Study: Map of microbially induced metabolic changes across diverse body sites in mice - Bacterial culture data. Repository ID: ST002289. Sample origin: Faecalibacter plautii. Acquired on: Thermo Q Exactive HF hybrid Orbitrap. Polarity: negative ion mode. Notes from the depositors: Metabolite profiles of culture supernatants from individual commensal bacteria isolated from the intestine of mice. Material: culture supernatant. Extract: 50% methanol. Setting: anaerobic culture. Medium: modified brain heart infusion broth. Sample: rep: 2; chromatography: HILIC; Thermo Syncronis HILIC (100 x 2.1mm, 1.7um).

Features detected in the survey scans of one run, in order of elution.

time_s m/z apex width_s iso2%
330 208.028 2.5e4 7 -
330 171.029 1.8e4 6 -
330 204.790 1.7e4 5 -
330 443.140 1.5e4 5 -
330 344.127 1.3e4 4 -
330 239.139 1.1e4 5 -
330 296.037 1.1e4 6 -
331 194.923 7.1e4 62 -
331 265.043 4.9e4 5 -
331 287.124 4.4e4 7 -
331 369.176 2.2e4 5 -
331 290.102 2.0e4 7 -
331 505.165 1.5e4 4 -
331 189.040 1.3e4 5 -
331 368.082 1.1e4 6 -
331 206.789 1.1e4 4 -
331 387.010 1.1e4 4 -
332 160.841 5.8e4 7 -
332 162.838 4.9e4 7 -
332 341.063 3.1e4 5 -
332 277.154 2.4e4 4 -
332 89.009 1.9e4 4 -
332 180.113 1.5e4 4 -
332 164.835 1.4e4 8 -
332 139.984 5.7e4 4 -
332 183.847 2.1e4 9 -
332 185.845 1.5e4 8 -
332 419.079 1.4e4 6 -
333 342.238 3.1e4 8 -
333 284.098 3.1e4 77 -
333 260.022 2.4e4 4 -
333 390.103 1.9e4 7 -
334 311.157 4.5e4 4 -
334 324.080 2.7e4 4 -
334 526.232 2.2e4 5 -
334 385.150 2.1e4 5 -
334 270.145 2.1e4 7 -
334 388.171 1.8e4 4 -
334 566.281 1.6e4 4 -
334 328.186 1.3e4 4 -
335 196.072 8.3e4 5 -
335 174.040 5.7e4 6 -
335 282.069 3.4e4 5 -
335 260.088 1.2e4 6 -
335 503.213 2.9e4 4 -
335 250.059 2.8e4 4 -
335 194.996 1.8e4 3 -
335 304.114 1.7e4 4 -
335 299.098 1.5e4 5 -
335 443.192 1.1e4 4 -
336 90.933 7.4e4 47 -
336 185.949 1.6e4 17 -
336 204.050 1.2e4 6 -
337 89.009 1.9e4 5 -
337 209.066 1.7e4 10 -
338 392.142 4.1e4 4 -
338 68.014 1.6e4 17 -
338 128.932 1.0e5 4 -
338 259.092 3.0e4 6 -
338 82.946 1.5e4 4 -
338 130.929 1.2e4 4 -
339 309.014 3.5e4 5 -
340 342.165 8.1e4 4 -
340 311.011 2.0e4 6 -
341 190.017 9.5e4 6 -
341 263.139 3.7e4 4 -
341 291.097 3.2e4 7 -
341 188.056 3.2e4 5 -
341 112.040 2.1e4 6 -
341 425.202 5.3e4 5 -
341 376.150 3.6e4 4 -
341 368.192 2.8e4 4 -
341 244.066 2.6e4 13 -
341 414.198 2.1e4 4 -
341 453.208 1.9e4 4 -
341 372.095 1.8e4 5 -
341 404.169 1.7e4 4 -
341 209.066 1.4e4 35 -
341 216.050 1.1e4 4 -
342 425.239 2.5e4 5 -
342 263.102 2.2e4 6 -
342 295.063 1.4e4 8 -
342 230.012 1.1e4 4 -
343 280.995 3.5e4 12 -
343 257.113 2.1e4 7 -
343 89.009 1.6e4 12 -
343 241.043 1.2e4 7 -
343 332.124 8.4e4 4 -
343 166.054 6.1e4 75 -
343 308.983 4.1e4 21 -
343 282.996 2.1e4 13 -
343 432.028 1.1e4 47 -
343 179.879 1.1e4 12 -
344 331.103 5.2e4 40 -
344 240.054 2.3e4 13 -
344 89.008 1.7e4 12 -
344 375.139 1.3e4 14 -
344 355.161 1.1e4 9 -
346 320.075 4.9e4 73 -
346 112.051 2.6e4 5 -
